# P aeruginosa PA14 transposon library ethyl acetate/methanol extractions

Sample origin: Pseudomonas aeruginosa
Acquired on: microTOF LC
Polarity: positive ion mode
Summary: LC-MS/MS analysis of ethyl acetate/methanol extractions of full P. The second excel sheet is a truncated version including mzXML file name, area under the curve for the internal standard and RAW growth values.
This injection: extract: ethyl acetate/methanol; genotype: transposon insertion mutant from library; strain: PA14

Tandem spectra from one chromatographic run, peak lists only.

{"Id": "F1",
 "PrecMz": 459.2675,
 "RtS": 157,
 "peak_mz": [70.0695, 126.0532, 169.1341, 197.1327, 263.1400, 264.1483, 360.1933, 361.1942, 364.2189],
 "y": [137, 50, 277, 176, 999, 87, 823, 133, 74]}

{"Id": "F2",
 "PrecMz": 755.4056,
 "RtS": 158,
 "peak_mz": [86.0987, 184.1100, 211.1518, 212.1040, 229.1552, 264.1362, 309.1418, 316.1519, 343.1924, 386.2205, 413.2012, 440.2506, 499.2369, 554.3274],
 "y": [95, 197, 76, 626, 999, 73, 78, 74, 71, 107, 90, 724, 74, 74]}

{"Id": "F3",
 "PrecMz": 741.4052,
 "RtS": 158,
 "peak_mz": [155.0808, 183.1512, 217.1336, 230.1141, 245.1323, 337.2308, 365.2265, 370.2180, 399.2019, 484.2885, 485.2933, 512.2883, 513.2903, 594.3087],
 "y": [348, 362, 180, 999, 320, 223, 351, 208, 205, 337, 168, 385, 294, 177]}

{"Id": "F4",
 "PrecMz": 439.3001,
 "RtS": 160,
 "peak_mz": [70.0664, 86.0985, 98.0616, 116.0724, 183.1508, 184.1530, 211.1463, 212.1469, 229.1560, 324.2281, 326.2095],
 "y": [68, 77, 43, 124, 843, 109, 999, 80, 201, 54, 149]}

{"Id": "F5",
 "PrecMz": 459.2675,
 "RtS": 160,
 "peak_mz": [70.0681, 126.0580, 154.0851, 169.1324, 195.1134, 197.1295, 198.1253, 263.1401, 264.1401, 318.2080, 360.1900, 361.1950, 362.1879, 364.2155],
 "y": [71, 88, 66, 432, 55, 299, 58, 933, 258, 57, 999, 227, 70, 147]}

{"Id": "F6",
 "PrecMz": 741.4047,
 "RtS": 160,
 "peak_mz": [155.0816, 183.1501, 218.1398, 230.1150, 240.1726, 245.1304, 246.1287, 252.1336, 268.1679, 337.2212, 365.2172, 484.2923, 512.2806, 594.3236],
 "y": [307, 304, 158, 999, 175, 234, 155, 175, 152, 743, 501, 315, 518, 340]}

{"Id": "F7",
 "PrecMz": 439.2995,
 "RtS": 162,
 "peak_mz": [70.0671, 86.0994, 98.0602, 116.0730, 183.1504, 184.1527, 211.1463, 212.1489, 229.1557, 324.2319, 326.2088],
 "y": [119, 122, 59, 124, 947, 76, 999, 94, 311, 77, 174]}

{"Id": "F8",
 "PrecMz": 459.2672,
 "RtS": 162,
 "peak_mz": [70.0656, 98.0632, 153.1327, 167.1151, 169.1344, 195.1168, 197.1286, 198.1336, 263.1406, 264.1459, 360.1914, 361.1936, 364.2240],
 "y": [45, 73, 45, 55, 311, 65, 222, 46, 999, 204, 814, 195, 55]}

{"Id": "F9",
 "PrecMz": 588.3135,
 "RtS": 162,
 "peak_mz": [120.0850, 183.1264, 199.1115, 213.0874, 217.1358, 227.1044, 229.1234, 230.1136, 244.1630, 245.1283, 247.1336, 326.1945, 344.1835, 345.1803],
 "y": [106, 136, 505, 88, 393, 478, 291, 99, 109, 185, 78, 75, 999, 143]}

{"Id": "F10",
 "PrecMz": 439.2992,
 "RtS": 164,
 "peak_mz": [70.0671, 86.0975, 98.0609, 116.0720, 117.0756, 183.1506, 184.1520, 211.1454, 212.1448, 229.1570, 230.1564, 324.2275, 326.2078, 327.2136],
 "y": [90, 95, 64, 165, 50, 999, 119, 967, 116, 321, 53, 47, 232, 56]}

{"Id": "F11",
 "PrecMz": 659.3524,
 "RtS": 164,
 "peak_mz": [120.0836, 141.1038, 169.0987, 199.1096, 217.1324, 227.1046, 229.1190, 245.1270, 247.1294, 298.1528, 316.1670, 344.1839, 345.1853, 491.2484],
 "y": [63, 148, 277, 219, 61, 420, 134, 97, 82, 72, 144, 999, 166, 115]}

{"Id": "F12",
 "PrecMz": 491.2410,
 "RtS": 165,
 "peak_mz": [70.0691, 104.0549, 120.0879, 181.1022, 201.1089, 217.1365, 229.0999, 245.1295, 246.1329, 263.1398, 328.1599, 360.1909, 376.1718, 377.1771],
 "y": [186, 240, 188, 136, 454, 999, 550, 674, 134, 305, 146, 161, 538, 243]}

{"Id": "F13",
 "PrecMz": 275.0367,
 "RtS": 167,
 "peak_mz": [123.0137, 132.0490, 137.0015, 139.0312, 142.9667, 147.0421, 150.0407, 155.9938, 175.0849, 202.0251, 204.9437, 247.0297, 258.1418, 260.0122],
 "y": [999, 479, 493, 386, 466, 466, 493, 719, 506, 706, 479, 413, 466, 479]}

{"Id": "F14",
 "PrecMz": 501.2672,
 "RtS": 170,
 "peak_mz": [70.0677, 136.0740, 155.0811, 183.0900, 183.1513, 184.0756, 213.0885, 217.1397, 229.0971, 230.1153, 231.1113, 240.1737, 261.1316, 337.2283],
 "y": [270, 249, 179, 172, 362, 325, 451, 232, 637, 999, 223, 451, 358, 262]}

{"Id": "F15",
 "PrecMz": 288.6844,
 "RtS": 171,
 "peak_mz": [110.0714, 111.0777, 116.0736, 158.0620, 178.1320, 179.1397, 190.1380, 206.1325, 219.1051, 223.1529, 224.1501, 251.1482, 259.0748, 270.1185],
 "y": [754, 83, 215, 90, 508, 113, 85, 148, 90, 999, 138, 180, 100, 103]}

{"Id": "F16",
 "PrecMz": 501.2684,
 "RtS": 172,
 "peak_mz": [70.0671, 136.0747, 155.0834, 183.1496, 213.0882, 217.1345, 230.1147, 231.1140, 233.1302, 252.1353, 261.1241, 301.1942, 329.1920, 337.2238],
 "y": [144, 178, 347, 147, 407, 261, 999, 124, 221, 430, 360, 232, 138, 431]}

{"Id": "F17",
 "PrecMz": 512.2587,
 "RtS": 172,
 "peak_mz": [136.0768, 155.0806, 183.1472, 215.1417, 217.1353, 218.1416, 230.1152, 245.1227, 309.1571, 337.2221, 360.2132, 394.1971, 503.2775, 506.2746],
 "y": [559, 322, 355, 266, 999, 311, 204, 200, 292, 337, 252, 240, 204, 318]}

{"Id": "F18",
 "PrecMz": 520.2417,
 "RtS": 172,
 "peak_mz": [263.1405, 267.0974, 272.1349, 289.1328, 310.1516, 345.6713, 391.6851, 392.1863, 394.1940, 422.1976, 430.1974, 463.2089, 475.7246, 476.2271],
 "y": [137, 139, 168, 137, 183, 206, 358, 368, 519, 175, 200, 160, 999, 459]}

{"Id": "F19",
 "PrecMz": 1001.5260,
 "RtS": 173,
 "peak_mz": [155.0817, 183.1502, 229.1582, 230.1146, 233.1284, 252.1355, 261.1268, 337.2232, 338.2242, 365.2189, 484.2957, 594.3264, 595.3273, 1001.5125],
 "y": [253, 276, 312, 580, 301, 550, 343, 999, 272, 818, 253, 793, 251, 330]}

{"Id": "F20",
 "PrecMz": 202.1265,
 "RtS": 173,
 "peak_mz": [86.9764, 104.0518, 125.0687, 146.0624, 148.0721, 158.0578, 158.9509, 159.0682, 160.0739, 172.0751, 175.0724, 176.9794, 184.0701, 202.1255],
 "y": [53, 55, 46, 48, 41, 45, 50, 999, 129, 43, 81, 110, 43, 619]}

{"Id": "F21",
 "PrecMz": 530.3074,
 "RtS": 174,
 "peak_mz": [127.0888, 155.0834, 217.1349, 229.1564, 230.1590, 284.1407, 302.1502],
 "y": [209, 277, 40, 999, 113, 77, 49]}

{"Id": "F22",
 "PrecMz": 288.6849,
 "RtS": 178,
 "peak_mz": [70.0690, 86.1018, 110.0721, 116.0746, 138.0632, 178.1355, 179.1441, 180.1132, 190.1200, 218.0868, 223.1559, 224.1575, 234.1287, 251.1508],
 "y": [90, 74, 999, 94, 46, 494, 94, 62, 53, 51, 469, 68, 49, 122]}

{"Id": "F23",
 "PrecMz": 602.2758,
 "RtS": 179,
 "peak_mz": [131.0692, 137.0689, 167.0825, 217.1331, 218.1379, 229.1587, 243.0719, 245.1275, 246.1251, 284.1423, 340.1310, 341.1407, 357.2157, 360.1963],
 "y": [101, 94, 173, 999, 314, 116, 116, 724, 180, 146, 235, 106, 116, 176]}

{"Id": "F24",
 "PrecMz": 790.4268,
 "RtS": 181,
 "peak_mz": [120.0833, 136.0778, 155.0840, 229.1555, 230.1620, 233.1292, 245.1333, 261.1211, 286.1763, 383.2301, 384.2310, 530.2932, 531.3051, 790.4158],
 "y": [63, 63, 96, 532, 77, 251, 107, 203, 193, 999, 157, 144, 62, 201]}

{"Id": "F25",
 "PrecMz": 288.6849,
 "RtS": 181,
 "peak_mz": [60.9445, 67.0560, 95.0617, 110.0730, 146.0621, 174.0408, 178.1323, 193.1380, 197.0374, 206.1227, 220.1347, 223.1558, 237.0446, 251.1561],
 "y": [80, 85, 76, 999, 76, 90, 225, 147, 83, 220, 80, 643, 90, 94]}

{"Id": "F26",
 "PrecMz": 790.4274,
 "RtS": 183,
 "peak_mz": [120.0807, 136.0774, 155.0803, 217.1307, 229.1562, 233.1326, 261.1219, 286.1761, 383.2293, 384.2332, 385.2335, 408.1886, 530.2987, 790.4193],
 "y": [84, 166, 140, 124, 725, 150, 175, 378, 999, 253, 87, 174, 226, 237]}

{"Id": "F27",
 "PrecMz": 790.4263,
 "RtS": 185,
 "peak_mz": [120.0823, 136.0762, 155.0837, 229.1539, 230.1585, 233.1254, 245.1269, 261.1238, 262.1290, 286.1745, 383.2277, 384.2304, 408.1924, 530.2962],
 "y": [96, 189, 114, 388, 103, 219, 158, 223, 84, 258, 999, 196, 110, 168]}

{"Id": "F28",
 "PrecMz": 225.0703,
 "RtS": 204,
 "peak_mz": [101.9493, 152.0488, 153.0481, 159.0650, 171.0577, 178.0361, 179.0609, 180.0656, 181.0714, 197.0725, 198.0788, 207.0554, 208.0600, 225.0671],
 "y": [58, 157, 57, 50, 70, 65, 999, 153, 42, 92, 50, 411, 112, 280]}

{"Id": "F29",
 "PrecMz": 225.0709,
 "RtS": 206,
 "peak_mz": [152.0507, 153.0472, 179.0611, 180.0624, 197.0709, 207.0551, 208.0599],
 "y": [63, 42, 999, 151, 64, 284, 53]}

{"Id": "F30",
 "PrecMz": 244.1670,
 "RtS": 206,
 "peak_mz": [112.9055, 129.0704, 132.0124, 158.0604, 159.0680, 160.0715, 162.0534, 172.0749, 175.0629, 176.0731, 184.0748, 188.0780, 212.1059, 244.1683],
 "y": [108, 114, 105, 248, 600, 90, 154, 323, 204, 137, 335, 93, 137, 999]}

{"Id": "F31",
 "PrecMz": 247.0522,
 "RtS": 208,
 "peak_mz": [120.0448, 130.0347, 147.0730, 158.0618, 159.0693, 162.0533, 163.0611, 173.0778, 175.0672, 176.0704, 186.0919, 200.9936, 244.1664, 245.1761],
 "y": [461, 162, 115, 141, 726, 551, 120, 192, 892, 158, 999, 137, 128, 273]}

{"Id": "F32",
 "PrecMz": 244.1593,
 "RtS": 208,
 "peak_mz": [130.0664, 158.0593, 159.0683, 162.0565, 172.0757, 173.0858, 175.0665, 184.0784, 186.0864, 188.0665, 197.0797, 198.0854, 212.1094, 242.1522],
 "y": [196, 318, 999, 358, 215, 70, 139, 143, 129, 110, 105, 156, 67, 88]}

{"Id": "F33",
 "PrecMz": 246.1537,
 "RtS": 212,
 "peak_mz": [146.0622, 159.0673, 160.0796, 162.0568, 172.0752, 173.0750, 175.0625, 176.8944, 186.0894, 188.0693, 200.1038, 202.0885, 244.1706, 246.1509],
 "y": [134, 999, 129, 235, 388, 122, 489, 131, 418, 196, 125, 122, 812, 718]}

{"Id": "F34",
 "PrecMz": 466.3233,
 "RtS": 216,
 "peak_mz": [158.0883, 159.1162, 183.1131, 209.1379, 227.1434, 233.1354, 255.1762, 294.2340, 319.2479, 320.2410, 337.2534, 338.2543, 412.2855, 413.2848],
 "y": [227, 212, 251, 251, 380, 200, 223, 262, 239, 208, 999, 313, 987, 443]}

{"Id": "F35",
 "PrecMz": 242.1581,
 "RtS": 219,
 "peak_mz": [129.0846, 133.0468, 144.0813, 146.0542, 148.0639, 156.0645, 159.0697, 160.0775, 172.0801, 175.0621, 184.0719, 185.0740, 191.9170, 198.0850],
 "y": [120, 191, 126, 169, 186, 131, 999, 180, 262, 175, 393, 126, 153, 169]}

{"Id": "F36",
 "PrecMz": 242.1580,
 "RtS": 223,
 "peak_mz": [146.0621, 159.0681, 160.0778, 167.0571, 172.0748, 173.0749, 174.0609, 184.0753, 185.0793, 186.0604, 197.0908, 198.0991, 240.1851, 242.1553],
 "y": [150, 999, 84, 87, 315, 134, 87, 443, 113, 178, 102, 118, 107, 191]}

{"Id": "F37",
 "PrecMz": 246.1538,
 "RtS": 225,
 "peak_mz": [146.0593, 158.0589, 159.0683, 160.0723, 162.0551, 172.0763, 173.0822, 174.0590, 175.0639, 176.0701, 186.0908, 187.0977, 244.1694],
 "y": [65, 120, 999, 175, 224, 335, 98, 95, 201, 56, 340, 52, 759]}

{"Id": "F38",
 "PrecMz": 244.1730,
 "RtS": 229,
 "peak_mz": [147.0688, 158.0611, 159.0679, 160.0688, 172.0786, 173.0800, 175.0629, 184.0769, 185.0794, 186.0897, 189.0759, 212.1138, 242.1520, 244.1707],
 "y": [73, 149, 656, 63, 271, 94, 239, 232, 122, 86, 49, 51, 84, 999]}

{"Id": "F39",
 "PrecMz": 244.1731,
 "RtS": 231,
 "peak_mz": [146.0629, 147.0665, 159.0684, 160.0714, 172.0758, 173.0832, 175.0655, 184.0754, 185.0826, 186.0884, 194.9044, 199.0973, 242.1526, 244.1710],
 "y": [86, 100, 619, 62, 282, 102, 181, 186, 165, 111, 49, 57, 103, 999]}

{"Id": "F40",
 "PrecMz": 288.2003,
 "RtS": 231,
 "peak_mz": [158.0635, 159.0671, 160.0738, 162.0574, 172.0758, 175.0639, 184.0739, 185.0813, 186.0893, 198.0908, 270.1848, 271.1866, 286.1793, 288.1972],
 "y": [117, 679, 116, 146, 305, 133, 155, 155, 169, 172, 999, 282, 462, 792]}

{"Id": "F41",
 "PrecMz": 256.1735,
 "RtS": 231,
 "peak_mz": [158.0617, 159.0698, 162.0577, 172.0720, 173.0865, 175.0594, 183.0716, 184.0766, 185.0847, 186.0634, 189.0756, 198.0913, 199.1002, 240.1488],
 "y": [929, 791, 411, 771, 329, 221, 462, 999, 247, 405, 265, 765, 323, 272]}

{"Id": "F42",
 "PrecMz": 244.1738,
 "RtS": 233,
 "peak_mz": [130.0660, 147.0685, 158.0666, 159.0676, 160.0728, 172.0775, 173.0779, 174.0603, 175.0622, 176.0685, 184.0759, 185.0832, 242.1549, 244.1704],
 "y": [69, 117, 54, 602, 121, 188, 58, 51, 445, 58, 94, 58, 96, 999]}

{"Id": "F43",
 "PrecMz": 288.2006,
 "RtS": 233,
 "peak_mz": [158.0625, 159.0672, 160.0672, 162.0559, 172.0773, 175.0657, 184.0808, 186.0867, 198.0908, 214.1207, 226.1133, 270.1863, 271.1913, 286.1808],
 "y": [251, 999, 201, 260, 287, 446, 424, 271, 374, 170, 195, 932, 298, 965]}

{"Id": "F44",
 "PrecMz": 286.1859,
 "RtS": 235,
 "peak_mz": [158.0596, 159.0683, 160.0757, 162.0576, 172.0755, 175.0648, 184.0756, 186.0625, 188.0690, 198.0909, 199.0950, 200.0742, 240.1420, 270.1846],
 "y": [205, 999, 159, 417, 324, 218, 827, 281, 185, 410, 192, 248, 155, 182]}

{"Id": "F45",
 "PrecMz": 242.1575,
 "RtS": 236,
 "peak_mz": [92.0654, 130.0690, 146.0669, 147.0402, 158.0661, 159.0681, 160.0749, 172.0759, 173.0809, 184.0780, 185.0856, 186.0881, 188.0750, 242.1541],
 "y": [72, 99, 93, 60, 113, 919, 87, 379, 144, 999, 189, 196, 86, 517]}

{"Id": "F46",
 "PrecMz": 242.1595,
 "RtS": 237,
 "peak_mz": [159.0679, 160.0772, 168.0829, 172.0759, 173.0835, 184.0757, 185.0807, 186.0858],
 "y": [999, 55, 41, 275, 92, 504, 202, 55]}

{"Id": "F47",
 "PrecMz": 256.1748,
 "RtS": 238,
 "peak_mz": [158.0591, 159.0675, 160.0766, 162.0568, 172.0744, 173.0811, 175.0634, 183.0704, 184.0760, 186.0849, 198.0916, 199.1004, 200.1001, 256.1718],
 "y": [245, 999, 224, 241, 737, 416, 318, 559, 856, 398, 594, 461, 238, 552]}

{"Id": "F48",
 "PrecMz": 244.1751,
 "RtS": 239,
 "peak_mz": [130.0675, 146.0620, 147.0691, 159.0689, 160.0738, 172.0764, 173.0850, 175.0639, 184.0747, 185.0830, 242.1476, 244.1712],
 "y": [24, 38, 30, 551, 77, 174, 36, 58, 48, 35, 37, 999]}

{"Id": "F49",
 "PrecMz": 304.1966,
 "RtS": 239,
 "peak_mz": [159.0671, 160.0732, 162.0553, 171.0681, 174.0534, 175.0609, 176.0694, 184.0746, 185.0860, 198.0899, 284.1652, 286.1822, 287.1813, 304.1942],
 "y": [374, 101, 123, 80, 71, 148, 214, 149, 128, 84, 99, 999, 245, 185]}

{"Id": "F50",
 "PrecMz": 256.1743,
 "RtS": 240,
 "peak_mz": [159.0706, 160.0655, 162.0574, 168.0800, 172.0750, 173.0845, 175.0604, 184.0741, 186.0634, 188.0936, 198.0896, 199.0911, 200.1087, 256.1703],
 "y": [621, 172, 239, 462, 579, 525, 420, 596, 348, 160, 512, 193, 168, 999]}

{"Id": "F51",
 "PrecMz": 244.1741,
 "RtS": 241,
 "peak_mz": [133.0469, 146.0579, 154.0725, 159.0678, 160.0677, 162.0645, 172.0773, 173.0810, 175.0609, 176.0589, 186.0605, 188.0625, 200.0999, 244.1708],
 "y": [26, 76, 24, 409, 27, 24, 140, 76, 222, 24, 86, 24, 27, 999]}

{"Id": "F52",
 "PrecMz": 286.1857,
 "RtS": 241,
 "peak_mz": [158.0581, 159.0685, 162.0533, 170.0610, 172.0808, 175.0603, 183.0695, 184.0771, 185.0864, 186.0836, 198.0890, 200.0714, 268.1710, 286.1821],
 "y": [111, 707, 200, 94, 136, 323, 169, 372, 176, 256, 454, 119, 100, 999]}

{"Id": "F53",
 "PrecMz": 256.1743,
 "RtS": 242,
 "peak_mz": [98.0110, 146.0566, 159.0681, 160.0732, 162.0540, 168.0780, 172.0738, 173.0835, 175.0595, 184.0759, 185.0847, 186.0872, 198.1040, 256.1722],
 "y": [176, 244, 999, 212, 247, 198, 791, 392, 434, 681, 184, 882, 226, 960]}

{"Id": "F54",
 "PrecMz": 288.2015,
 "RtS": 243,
 "peak_mz": [146.0580, 158.0602, 159.0682, 162.0561, 172.0747, 175.0662, 184.0774, 185.0835, 186.0872, 188.0688, 198.0909, 199.0933, 254.1630, 286.1842],
 "y": [124, 204, 999, 304, 433, 650, 300, 511, 297, 187, 439, 189, 135, 648]}

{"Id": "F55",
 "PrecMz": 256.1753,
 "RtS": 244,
 "peak_mz": [146.0569, 158.0586, 159.0696, 160.0742, 162.0522, 168.0802, 172.0735, 173.0855, 175.0632, 184.0757, 185.0832, 186.0854, 198.0921, 256.1726],
 "y": [84, 283, 999, 85, 201, 82, 515, 111, 96, 416, 273, 369, 134, 367]}

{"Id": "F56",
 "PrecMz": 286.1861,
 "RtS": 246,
 "peak_mz": [130.0641, 146.0629, 158.0591, 159.0692, 162.0586, 172.0767, 175.0605, 183.0709, 184.0795, 185.0869, 196.0744, 198.0916, 212.1095, 226.1210],
 "y": [207, 237, 182, 999, 370, 527, 237, 196, 878, 329, 176, 805, 210, 331]}

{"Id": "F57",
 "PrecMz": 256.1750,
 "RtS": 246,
 "peak_mz": [146.0682, 159.0690, 160.0794, 168.0860, 172.0776, 173.0831, 174.0488, 175.0626, 184.0756, 185.0828, 186.0597, 198.0898, 199.1033, 256.1718],
 "y": [160, 999, 126, 155, 908, 246, 117, 284, 422, 446, 699, 169, 122, 837]}

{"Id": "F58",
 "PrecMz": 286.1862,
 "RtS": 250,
 "peak_mz": [158.0587, 159.0700, 160.0750, 162.0537, 172.0745, 175.0621, 176.0715, 183.0688, 184.0755, 185.0822, 186.0820, 198.0913, 199.0953, 284.1995],
 "y": [233, 796, 238, 251, 353, 322, 178, 216, 552, 195, 258, 999, 189, 210]}

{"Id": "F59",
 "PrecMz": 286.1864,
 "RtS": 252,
 "peak_mz": [158.0613, 159.0686, 162.0551, 172.0766, 175.0621, 176.0651, 183.0680, 184.0736, 185.0854, 186.0632, 198.0909, 212.1086, 226.1255, 284.2002],
 "y": [150, 999, 425, 298, 401, 176, 236, 486, 155, 297, 741, 234, 155, 178]}

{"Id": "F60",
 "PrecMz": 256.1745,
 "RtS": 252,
 "peak_mz": [146.0635, 159.0669, 168.0800, 172.0799, 173.0860, 175.0634, 182.9470, 184.0796, 185.0826, 186.0569, 198.0953, 199.0992, 200.0728, 256.1720],
 "y": [124, 999, 80, 290, 73, 338, 67, 381, 240, 454, 107, 110, 90, 532]}

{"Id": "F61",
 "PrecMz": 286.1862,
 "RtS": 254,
 "peak_mz": [159.0690, 160.0759, 162.0555, 172.0770, 175.0627, 183.0686, 184.0768, 185.0817, 188.0715, 198.0914, 199.0998, 212.1060, 226.1264, 284.2014],
 "y": [786, 209, 472, 470, 561, 321, 952, 474, 174, 999, 227, 229, 165, 135]}

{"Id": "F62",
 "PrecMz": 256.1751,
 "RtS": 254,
 "peak_mz": [146.0631, 147.0666, 159.0682, 160.0797, 172.0754, 173.0814, 174.0525, 175.0645, 176.0660, 184.0774, 185.0827, 186.0578, 200.0789, 256.1716],
 "y": [210, 161, 781, 126, 479, 223, 100, 526, 137, 610, 344, 805, 98, 999]}

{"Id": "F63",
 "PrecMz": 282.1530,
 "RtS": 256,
 "peak_mz": [131.0692, 158.0600, 159.0674, 162.0532, 166.0617, 172.0700, 183.0679, 184.0766, 186.0523, 196.0794, 198.0936, 212.1124, 213.1079, 224.1050],
 "y": [127, 124, 999, 120, 106, 187, 395, 487, 173, 247, 205, 184, 102, 102]}

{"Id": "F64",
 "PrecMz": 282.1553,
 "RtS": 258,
 "peak_mz": [145.0468, 159.0668, 160.0751, 172.0768, 183.0714, 184.0746, 185.0785, 186.0550, 198.0909, 199.0957, 212.1057, 236.1222, 240.1353, 241.8867],
 "y": [124, 999, 95, 457, 135, 340, 106, 165, 263, 187, 179, 113, 106, 139]}

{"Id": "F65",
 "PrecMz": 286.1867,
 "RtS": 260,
 "peak_mz": [146.0609, 158.0601, 159.0686, 160.0729, 162.0566, 172.0755, 175.0636, 183.0694, 184.0760, 185.0813, 186.0826, 198.0924, 199.0969, 226.1238],
 "y": [163, 156, 999, 195, 366, 375, 253, 243, 556, 223, 331, 689, 166, 163]}

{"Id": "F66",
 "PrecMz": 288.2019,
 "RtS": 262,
 "peak_mz": [158.0626, 159.0693, 160.0716, 162.0560, 172.0765, 175.0627, 183.0678, 184.0757, 185.0819, 186.0882, 198.0921, 199.0961, 286.1815, 288.1977],
 "y": [62, 289, 54, 126, 121, 89, 36, 119, 34, 132, 134, 35, 199, 999]}

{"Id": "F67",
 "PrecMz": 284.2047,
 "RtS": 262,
 "peak_mz": [158.0620, 159.0700, 162.0551, 172.0771, 176.0738, 183.0677, 184.0776, 185.0824, 186.0637, 198.0926, 212.1075, 226.1260, 240.1393, 284.2014],
 "y": [238, 508, 222, 366, 176, 401, 999, 268, 310, 934, 158, 159, 182, 620]}

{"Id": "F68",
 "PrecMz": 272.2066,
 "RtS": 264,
 "peak_mz": [158.0627, 159.0694, 160.0732, 162.0565, 168.0813, 172.0769, 173.0820, 175.0632, 184.0769, 185.0827, 186.0888, 198.0915, 270.1869],
 "y": [77, 902, 128, 54, 119, 608, 139, 140, 776, 445, 224, 50, 999]}

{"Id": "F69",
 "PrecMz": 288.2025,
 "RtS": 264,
 "peak_mz": [158.0612, 159.0686, 160.0748, 162.0550, 172.0756, 173.0824, 175.0621, 176.0716, 183.0682, 184.0761, 186.0873, 188.0720, 198.0919, 286.1830],
 "y": [211, 999, 85, 350, 333, 76, 232, 86, 111, 183, 385, 78, 314, 449]}

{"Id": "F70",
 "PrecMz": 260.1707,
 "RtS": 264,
 "peak_mz": [146.0628, 147.0684, 159.0660, 175.0629, 176.0690, 186.0529, 188.0713, 189.0798, 258.1558],
 "y": [177, 204, 67, 999, 135, 170, 258, 68, 47]}

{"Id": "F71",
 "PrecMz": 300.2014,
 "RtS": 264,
 "peak_mz": [158.0583, 159.0667, 162.0560, 172.0740, 175.0657, 184.0716, 185.0756, 188.0685, 197.0816, 198.0899, 212.1018, 217.1089, 240.1344, 298.2205],
 "y": [324, 933, 376, 999, 289, 209, 202, 226, 167, 459, 341, 164, 188, 797]}

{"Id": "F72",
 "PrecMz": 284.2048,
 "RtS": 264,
 "peak_mz": [146.0621, 158.0604, 159.0690, 160.0758, 162.0578, 172.0778, 183.0677, 184.0765, 185.0837, 186.0598, 198.0910, 212.1084, 240.1390, 284.2008],
 "y": [376, 429, 675, 298, 258, 455, 378, 918, 483, 451, 999, 259, 333, 797]}

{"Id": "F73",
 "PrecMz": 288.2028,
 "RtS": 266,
 "peak_mz": [158.0605, 159.0685, 160.0728, 162.0559, 172.0764, 173.0812, 175.0625, 183.0704, 184.0769, 186.0916, 187.0919, 198.0911, 270.1856, 286.1823],
 "y": [161, 999, 130, 291, 332, 80, 222, 53, 135, 333, 64, 160, 64, 250]}

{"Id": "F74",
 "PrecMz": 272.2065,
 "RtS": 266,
 "peak_mz": [158.0597, 159.0688, 160.0736, 168.0824, 172.0763, 173.0824, 175.0632, 184.0769, 185.0836, 186.0885, 188.0737, 198.0917, 270.1867],
 "y": [55, 813, 146, 89, 575, 96, 164, 703, 397, 167, 63, 70, 999]}

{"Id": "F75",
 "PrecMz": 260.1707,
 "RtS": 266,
 "peak_mz": [146.0616, 147.0679, 162.0556, 175.0628, 176.0652, 186.0560, 187.0594, 188.0730, 189.0788, 200.0768, 258.1529],
 "y": [166, 194, 42, 999, 156, 290, 53, 148, 44, 49, 129]}

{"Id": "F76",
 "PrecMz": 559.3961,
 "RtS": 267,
 "peak_mz": [270.1841, 271.1839, 272.2007, 273.2055, 274.1864, 279.0723, 286.1819, 287.1787, 288.1955, 289.2005],
 "y": [476, 49, 849, 154, 60, 42, 269, 155, 999, 219]}

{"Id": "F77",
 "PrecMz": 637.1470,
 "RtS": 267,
 "peak_mz": [153.1258, 171.1431, 260.1651, 261.1653, 272.1939, 276.9317, 278.9615, 288.9978, 292.9586, 294.9312, 333.9898, 492.1129, 536.0927, 537.0950],
 "y": [185, 151, 999, 185, 137, 137, 110, 113, 120, 137, 155, 220, 268, 134]}

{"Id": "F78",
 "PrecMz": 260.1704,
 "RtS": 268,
 "peak_mz": [146.0612, 147.0690, 175.0630, 176.0675, 186.0589, 187.0575, 188.0724, 189.0775, 258.1487, 260.1666],
 "y": [76, 51, 376, 71, 85, 31, 94, 36, 47, 999]}

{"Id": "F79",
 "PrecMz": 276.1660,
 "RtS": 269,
 "peak_mz": [146.0591, 147.0679, 175.0638, 176.0690, 188.0714, 189.0796, 273.2048, 274.1835],
 "y": [48, 79, 369, 52, 67, 41, 42, 999]}

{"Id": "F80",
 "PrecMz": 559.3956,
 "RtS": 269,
 "peak_mz": [270.1865, 271.1882, 272.2012, 273.2042, 274.1848, 286.1822, 287.1844, 288.1972, 289.1968],
 "y": [422, 163, 912, 188, 75, 514, 118, 999, 211]}

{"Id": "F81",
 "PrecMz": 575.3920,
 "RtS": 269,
 "peak_mz": [286.1826, 287.1852, 288.1953, 289.1976, 290.2020, 300.1973],
 "y": [599, 165, 999, 150, 49, 46]}

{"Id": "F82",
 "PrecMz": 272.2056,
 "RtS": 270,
 "peak_mz": [146.0615, 147.0689, 159.0690, 160.0713, 168.0831, 172.0768, 173.0821, 175.0638, 184.0771, 185.0822, 186.0851, 188.0699, 270.1862, 272.2020],
 "y": [23, 20, 253, 45, 23, 152, 47, 111, 266, 133, 52, 51, 272, 999]}

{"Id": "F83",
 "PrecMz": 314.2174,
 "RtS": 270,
 "peak_mz": [158.0617, 159.0697, 159.1312, 161.9721, 162.0653, 172.0750, 175.0633, 176.0701, 184.0744, 185.0796, 188.0712, 198.0883, 200.1032, 203.0896],
 "y": [191, 999, 229, 191, 218, 426, 338, 278, 966, 251, 295, 246, 262, 213]}

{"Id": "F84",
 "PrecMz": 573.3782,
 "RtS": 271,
 "peak_mz": [272.1981, 284.1970, 286.1798, 287.1847, 288.1958, 289.2004],
 "y": [69, 71, 999, 128, 694, 71]}

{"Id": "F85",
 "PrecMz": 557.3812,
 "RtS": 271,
 "peak_mz": [270.1835, 271.1903, 272.2009, 272.3308, 273.2094, 274.1964, 284.2002, 285.2081, 286.1815, 287.1836, 288.1960, 318.9952, 440.8916],
 "y": [771, 217, 617, 41, 92, 42, 201, 92, 999, 343, 307, 46, 57]}

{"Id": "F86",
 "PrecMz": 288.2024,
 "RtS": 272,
 "peak_mz": [158.0607, 159.0693, 160.0735, 162.0554, 172.0760, 175.0628, 183.0672, 184.0760, 185.0804, 186.0866, 188.0713, 198.0916, 199.0963, 286.1835],
 "y": [280, 999, 180, 403, 387, 446, 234, 528, 161, 432, 157, 684, 147, 842]}

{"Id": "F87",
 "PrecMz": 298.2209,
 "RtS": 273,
 "peak_mz": [130.0702, 146.0613, 159.0680, 160.0713, 162.0513, 172.0751, 173.0811, 184.0731, 185.0830, 188.0677, 198.0923, 212.1104, 296.1973, 298.2170],
 "y": [49, 45, 393, 54, 38, 322, 68, 86, 75, 40, 105, 65, 125, 999]}

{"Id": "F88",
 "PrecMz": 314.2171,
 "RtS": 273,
 "peak_mz": [159.0688, 160.0761, 162.0565, 172.0756, 175.0643, 176.0743, 184.0760, 186.0902, 188.0669, 196.0804, 202.0867, 296.1985, 312.1952, 314.2135],
 "y": [333, 167, 197, 148, 136, 146, 340, 162, 107, 129, 115, 116, 113, 999]}

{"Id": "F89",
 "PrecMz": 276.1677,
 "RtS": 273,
 "peak_mz": [146.0599, 147.0665, 175.0639, 176.0671, 188.0715, 274.1831],
 "y": [50, 64, 271, 48, 62, 999]}

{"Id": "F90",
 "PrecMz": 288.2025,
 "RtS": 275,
 "peak_mz": [146.0615, 158.0596, 159.0690, 160.0726, 162.0567, 172.0755, 175.0632, 176.0678, 184.0759, 186.0897, 188.0726, 198.0937, 270.1872, 286.1917],
 "y": [111, 175, 999, 152, 401, 392, 529, 130, 233, 455, 152, 212, 98, 320]}

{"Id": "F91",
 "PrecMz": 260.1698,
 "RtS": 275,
 "peak_mz": [146.0627, 147.0696, 159.0670, 175.0640, 176.0688, 186.0542, 187.0607, 188.0709, 202.0820, 258.1495, 260.1662],
 "y": [57, 113, 19, 421, 37, 77, 26, 119, 26, 87, 999]}
